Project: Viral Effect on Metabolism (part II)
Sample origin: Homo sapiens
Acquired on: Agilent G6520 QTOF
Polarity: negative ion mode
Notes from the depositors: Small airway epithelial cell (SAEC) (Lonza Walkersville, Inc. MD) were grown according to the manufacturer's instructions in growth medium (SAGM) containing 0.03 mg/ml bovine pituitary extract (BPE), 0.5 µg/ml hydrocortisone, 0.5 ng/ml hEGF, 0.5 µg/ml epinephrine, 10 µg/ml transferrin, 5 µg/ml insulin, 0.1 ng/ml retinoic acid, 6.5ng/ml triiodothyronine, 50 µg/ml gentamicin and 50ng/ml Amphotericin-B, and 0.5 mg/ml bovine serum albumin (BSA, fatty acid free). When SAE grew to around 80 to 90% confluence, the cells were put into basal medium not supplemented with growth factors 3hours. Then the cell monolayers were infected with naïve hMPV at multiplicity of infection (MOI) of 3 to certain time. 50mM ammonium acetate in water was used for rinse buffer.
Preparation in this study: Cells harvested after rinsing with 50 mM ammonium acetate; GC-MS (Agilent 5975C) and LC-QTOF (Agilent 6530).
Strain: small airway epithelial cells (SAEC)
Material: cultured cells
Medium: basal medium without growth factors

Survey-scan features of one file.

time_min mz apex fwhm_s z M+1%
16.72 499.279 2.2e3 25 - -
16.77 186.988 2.3e3 26 - -
16.77 263.040 2.3e3 32 - -
16.77 445.290 2.2e3 49 - -
16.80 384.032 2.8e3 10 - -
16.84 485.264 1.9e3 43 - -
16.87 291.216 5.2e3 299 1 17
16.87 463.293 3.5e3 87 - -
16.87 180.994 3.4e3 194 - -
16.87 220.068 2.2e3 81 - -
16.87 446.268 1.8e3 13 - -
16.87 198.966 1.8e3 7 - -
16.89 397.159 2.4e3 25 - -
16.89 211.066 2.0e3 68 - -
16.90 303.219 2.7e3 27 - -
16.90 417.269 2.7e3 76 - -
16.90 511.289 2.2e3 37 - -
16.90 299.223 1.9e3 50 - -
16.92 490.300 2.1e3 47 - -
16.92 423.324 1.9e3 116 - -
16.92 311.175 1.8e3 16 - -
16.94 116.930 4.9e3 13 - -
16.95 271.085 2.8e3 61 - -
16.97 263.041 2.3e3 46 - -
16.97 311.171 2.2e3 30 - -
16.97 286.050 2.0e3 43 - -
16.97 505.275 1.8e3 43 - -
17.00 499.282 2.2e3 8 - -
17.02 375.182 3.6e3 140 - -
17.02 261.071 2.2e3 11 - -
17.02 609.362 2.1e3 74 - -
17.02 325.024 1.9e3 21 - -
17.04 487.281 2.8e3 211 - -
17.04 269.044 2.8e3 21 - -
17.04 430.248 2.1e3 213 - -
17.04 460.306 2.1e3 48 - -
17.05 599.379 4.2e3 395 - -
17.05 516.303 1.8e3 30 - -
17.07 262.077 1.8e3 63 - -
17.09 397.162 2.3e3 23 - -
17.09 490.304 2.0e3 9 - -
17.10 291.101 2.8e3 71 - -
17.12 120.036 3.2e3 220 - -
17.12 419.271 1.9e3 13 - -
17.12 409.278 1.8e3 85 - -
17.14 286.104 2.1e3 97 - -
17.14 303.086 2.1e3 8 - -
17.14 178.985 1.8e3 40 - -
17.15 286.105 2.1e3 9 - -
17.17 295.187 1.9e3 12 - -
17.17 591.337 1.8e3 48 - -
17.19 215.037 2.0e3 214 - -
17.19 334.147 1.8e3 50 - -
17.19 254.907 1.7e3 76 - -
17.20 381.185 4.3e3 315 - -
17.20 271.080 2.8e3 9 - -
17.20 603.348 2.1e3 229 - -
17.22 474.279 2.5e3 35 - -
17.22 517.282 2.1e3 66 - -
17.24 304.080 5.1e3 10 - -
17.24 259.226 2.3e3 228 - -
17.25 445.284 1.9e3 23 - -
17.25 326.061 1.9e3 11 - -
17.27 254.960 1.7e3 98 - -
17.29 436.283 1.7e3 49 - -
17.30 330.989 2.3e3 63 - -
17.30 134.037 2.1e3 6 - -
17.30 195.036 2.1e3 39 - -
17.32 219.023 3.4e3 8 - -
17.32 234.993 3.0e3 5 - -
17.32 179.030 2.0e3 10 - -
17.32 217.005 1.9e3 97 - -
17.32 490.294 1.8e3 21 - -
17.34 111.010 3.6e3 11 - -
17.34 294.996 2.7e3 12 - -
17.34 301.014 2.6e3 9 - -
17.34 196.039 2.5e3 11 - -
17.34 235.111 1.9e3 114 - -
17.34 417.102 1.8e3 10 - -
17.35 325.189 2.0e3 15 - -
17.35 213.002 1.9e3 10 - -
17.39 365.112 1.8e3 194 - -
17.40 249.027 4.1e3 104 - -
17.40 271.084 2.6e3 20 - -
17.40 157.088 1.8e3 231 - -
17.42 448.270 3.3e3 153 - -
17.42 304.171 2.7e3 19 - -
17.42 343.073 1.8e3 13 - -
17.44 317.234 2.6e3 257 - -
17.45 435.286 5.3e3 409 - -
17.45 418.251 2.7e3 100 - -
17.45 312.983 1.8e3 7 - -
17.47 477.326 2.3e3 17 - -
17.47 490.296 1.9e3 7 - -
17.49 120.033 2.7e3 10 - -
17.49 297.006 2.6e3 5 - -
17.49 61.990 1.9e3 212 - -
17.49 497.278 1.8e3 44 - -
17.50 397.158 2.6e3 23 - -
17.50 325.187 1.9e3 14 - -
